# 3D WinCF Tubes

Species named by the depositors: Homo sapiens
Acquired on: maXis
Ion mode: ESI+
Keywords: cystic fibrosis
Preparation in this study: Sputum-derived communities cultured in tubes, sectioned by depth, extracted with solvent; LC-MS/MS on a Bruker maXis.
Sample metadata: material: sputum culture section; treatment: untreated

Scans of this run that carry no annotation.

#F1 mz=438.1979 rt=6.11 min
127.956,6
146.029,7
167.038,6
243.103,5
245.223,5
251.038,6
254.153,6
303.120,16
304.119,6
349.996,5
359.758,6
391.100,5
436.232,6
438.197,100

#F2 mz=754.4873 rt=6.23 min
184.075,23
188.076,6
350.978,7
365.261,6
389.286,6
411.096,7
420.887,7
437.193,100
438.198,32
439.194,12
439.864,8
524.954,7
613.574,8
636.980,6

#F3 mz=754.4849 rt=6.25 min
92.911,7
134.014,8
184.073,22
184.098,7
186.998,8
191.227,7
209.015,7
235.168,7
304.900,7
327.180,7
437.192,100
438.202,18
439.422,9
531.070,8

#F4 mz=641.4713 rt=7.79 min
124.936,5
167.027,6
175.034,5
177.120,5
182.945,5
285.134,5
305.244,6
321.244,8
343.221,100
343.290,6
344.227,15
345.239,15
355.202,8
475.299,5

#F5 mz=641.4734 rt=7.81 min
92.875,9
136.058,9
195.145,9
199.829,8
238.128,8
243.105,10
313.164,10
321.239,11
326.197,8
343.221,100
344.267,11
345.236,24
346.243,8
452.257,8

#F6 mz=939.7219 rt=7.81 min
127.040,15
247.091,11
307.791,11
312.883,13
321.244,23
321.656,13
340.969,12
343.220,100
343.300,11
344.224,42
536.066,11
635.455,11
658.461,11
907.221,13

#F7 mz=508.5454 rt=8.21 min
89.062,13
95.085,14
120.984,14
128.140,13
154.170,15
176.066,12
231.089,13
284.299,12
313.157,13
354.315,12
369.341,24
433.380,15
452.330,16
508.544,100

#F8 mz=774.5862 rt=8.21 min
102.941,6
177.086,8
184.073,100
185.077,12
186.075,6
194.999,6
242.191,6
284.051,7
339.290,16
472.357,7
517.181,7
577.509,8
603.528,10
631.569,9

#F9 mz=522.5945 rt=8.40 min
110.056,12
124.016,11
140.071,11
159.113,11
177.118,10
198.055,10
259.134,12
348.361,14
353.302,10
367.372,16
383.355,19
384.348,11
399.169,11
522.598,100

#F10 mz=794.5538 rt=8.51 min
146.980,13
184.071,100
352.268,14
495.406,22
535.432,17
603.532,16
605.547,22
606.548,13
607.550,13
617.516,19
636.518,20
652.528,16
653.549,19
758.540,17

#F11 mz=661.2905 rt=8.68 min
184.074,3
327.274,2
585.254,3
659.035,2
659.287,100
659.380,3
661.291,11

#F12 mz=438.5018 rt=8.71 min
105.071,14
142.998,14
168.038,12
180.985,11
186.913,11
194.129,11
214.942,12
228.978,12
252.273,17
294.319,11
326.301,16
326.365,13
403.293,12
438.502,100

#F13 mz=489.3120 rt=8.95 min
101.071,15
104.988,14
137.092,18
177.115,14
185.070,13
200.074,13
202.104,13
203.092,15
223.067,13
370.347,13
443.335,13
480.558,17
481.545,15
489.311,100

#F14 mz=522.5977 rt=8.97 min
140.068,4
177.052,4
212.101,7
270.314,7
271.322,4
282.308,4
294.290,5
324.333,5
331.142,5
423.211,4
443.340,5
492.833,4
520.238,6
522.597,100

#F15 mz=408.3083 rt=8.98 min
81.065,13
97.087,13
98.982,29
124.999,40
165.163,15
171.018,14
181.821,14
184.074,100
185.076,16
195.081,13
206.152,24
250.178,25
264.267,62
272.988,14

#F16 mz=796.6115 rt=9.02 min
146.982,14
184.073,100
184.110,11
185.076,18
339.287,12
588.556,16
614.542,10
651.544,15
660.582,12
733.501,16
737.470,15
741.568,15
794.585,13
796.602,12

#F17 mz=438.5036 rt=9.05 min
98.094,10
120.109,17
152.977,13
188.999,14
200.195,13
213.040,10
214.124,14
259.201,13
284.255,10
294.306,10
354.192,9
385.346,12
436.398,11
438.504,100

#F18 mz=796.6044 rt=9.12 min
109.100,8
146.982,9
155.049,9
162.958,10
184.073,100
263.116,8
509.546,9
545.807,8
651.531,10
652.528,10
739.459,11
739.547,8
794.605,8
796.597,10

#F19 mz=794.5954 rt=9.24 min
157.148,20
184.075,100
605.550,39
606.547,25
651.535,63
652.538,41
653.546,30
655.560,31
734.562,19
782.556,20
783.558,24
791.570,20
792.554,21
794.596,57

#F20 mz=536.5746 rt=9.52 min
111.078,6
158.044,6
200.144,6
231.112,8
264.264,15
267.175,6
282.280,14
282.313,6
284.297,21
285.291,10
310.312,6
494.503,7
534.547,6
536.574,100

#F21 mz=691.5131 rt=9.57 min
67.996,14
79.048,11
110.073,12
170.065,13
184.072,100
184.094,23
185.070,16
239.240,12
282.284,13
321.732,12
339.288,11
509.493,16
549.476,17
691.507,29

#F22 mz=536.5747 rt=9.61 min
254.286,11
256.258,15
270.340,13
283.270,12
284.294,43
310.304,12
319.241,14
354.132,16
393.107,15
437.183,12
492.575,11
499.531,13
534.295,14
536.575,100

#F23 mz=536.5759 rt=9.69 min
88.074,5
95.083,5
169.058,4
256.322,4
282.276,7
283.220,4
284.295,12
285.318,4
287.144,5
287.302,4
316.112,5
348.966,4
472.391,4
536.575,100

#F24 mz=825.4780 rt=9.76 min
117.097,19
126.105,14
184.073,75
206.056,14
280.282,15
303.996,16
305.979,100
306.981,23
350.152,16
496.325,16
687.617,14
697.464,16
725.547,24
763.503,14

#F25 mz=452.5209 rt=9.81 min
123.044,13
140.039,16
168.078,18
199.218,18
228.267,20
239.148,18
242.139,19
249.099,17
254.292,21
266.288,15
287.048,14
308.326,17
436.489,17
452.523,100

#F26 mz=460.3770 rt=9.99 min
96.065,13
113.124,11
184.071,16
319.138,14
399.379,16
403.202,11
418.327,54
419.325,17
429.754,11
444.413,11
458.305,20
458.348,13
458.463,12
460.378,100

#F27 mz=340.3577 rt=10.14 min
88.075,16
107.082,13
125.000,11
139.117,13
151.085,10
182.092,11
184.072,11
186.057,20
225.078,13
253.115,11
265.272,13
296.147,11
338.335,12
340.358,100

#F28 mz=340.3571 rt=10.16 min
85.109,6
88.073,12
98.062,7
125.005,7
126.997,5
172.081,7
184.075,12
186.045,6
199.189,6
212.072,7
270.320,8
286.892,7
296.202,9
340.358,100

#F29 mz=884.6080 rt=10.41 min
93.073,6
184.072,8
283.017,6
305.979,14
380.982,9
532.420,7
554.332,7
603.542,13
604.520,10
629.548,7
740.522,7
882.597,8
882.644,7
884.610,100

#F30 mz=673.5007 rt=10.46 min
125.096,33
173.099,22
181.117,19
191.137,20
335.221,56
336.372,19
398.253,20
545.386,19
563.392,24
585.524,27
586.551,26
670.465,21
671.484,46
673.502,100

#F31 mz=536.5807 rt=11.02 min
124.086,12
253.051,12
264.262,11
270.316,21
282.276,66
282.311,18
283.278,13
284.289,14
296.339,11
299.304,25
412.233,11
473.438,13
492.550,20
536.582,100

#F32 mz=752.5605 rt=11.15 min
120.964,20
139.110,17
164.006,20
184.072,79
249.255,17
273.125,17
361.269,27
393.280,17
616.496,24
709.378,75
710.381,81
711.379,64
712.380,65
752.563,100

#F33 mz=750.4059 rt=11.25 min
119.088,9
120.056,8
184.074,22
300.953,8
340.801,8
579.384,8
605.536,8
709.379,100
710.388,16
711.376,31
712.385,18
747.587,9
747.644,9
748.679,11

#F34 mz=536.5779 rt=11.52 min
149.041,26
264.264,18
281.051,15
281.303,23
282.280,85
282.315,16
284.296,23
286.818,15
299.058,44
300.056,16
301.060,15
344.980,29
415.041,22
536.577,100

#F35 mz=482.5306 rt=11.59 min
163.001,10
171.031,9
210.098,9
242.280,13
252.853,9
254.285,21
256.264,13
258.276,15
268.295,9
282.320,10
464.521,13
465.522,20
480.548,90
482.530,100

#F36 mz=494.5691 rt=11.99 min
85.102,1
211.093,1
228.123,1
242.286,3
244.301,1
268.306,1
270.315,5
332.820,1
373.673,1
392.987,1
448.656,1
492.504,1
492.556,2
494.569,100

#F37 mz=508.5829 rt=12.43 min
88.864,8
162.999,9
242.858,8
254.249,11
254.283,13
270.319,10
282.285,13
282.317,8
459.104,8
464.524,12
466.499,11
492.548,16
506.549,10
508.585,100

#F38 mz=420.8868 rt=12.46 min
104.004,82
120.982,99
146.983,76
174.125,76
185.885,80
197.840,82
200.201,78
216.917,76
226.958,74
228.227,84
233.136,100
305.057,90
334.140,76
419.192,84

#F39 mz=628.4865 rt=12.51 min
158.962,7
176.066,7
178.071,9
184.889,15
216.919,9
222.957,8
283.146,8
313.336,7
356.289,12
454.360,7
496.412,8
560.501,100
561.505,35
562.509,16

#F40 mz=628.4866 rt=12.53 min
86.986,7
169.174,9
216.924,11
282.274,9
282.311,7
312.299,7
314.271,7
338.269,7
341.270,7
560.501,100
560.569,18
561.502,54
562.505,17
563.509,9

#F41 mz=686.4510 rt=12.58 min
133.084,12
147.016,13
152.121,14
230.141,12
298.283,12
317.202,20
336.357,12
343.954,12
467.532,13
553.082,12
555.188,12
560.503,100
561.507,70
562.516,12

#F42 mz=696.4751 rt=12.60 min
133.088,4
161.082,5
162.134,4
284.275,5
311.303,7
556.621,5
560.327,4
560.501,100
560.633,4
561.344,4
561.506,42
562.506,13
638.470,4
694.630,10

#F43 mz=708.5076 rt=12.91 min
184.978,13
185.076,13
301.221,13
495.262,38
496.268,20
551.323,100
552.332,37
553.332,20
607.386,83
608.391,40
609.397,15
663.456,62
664.452,49
665.465,17

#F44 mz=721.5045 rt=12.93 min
145.996,12
151.934,9
167.956,9
184.079,10
361.267,9
492.306,9
542.486,16
551.321,13
553.332,14
607.386,10
608.391,11
685.435,100
685.536,10
719.532,12
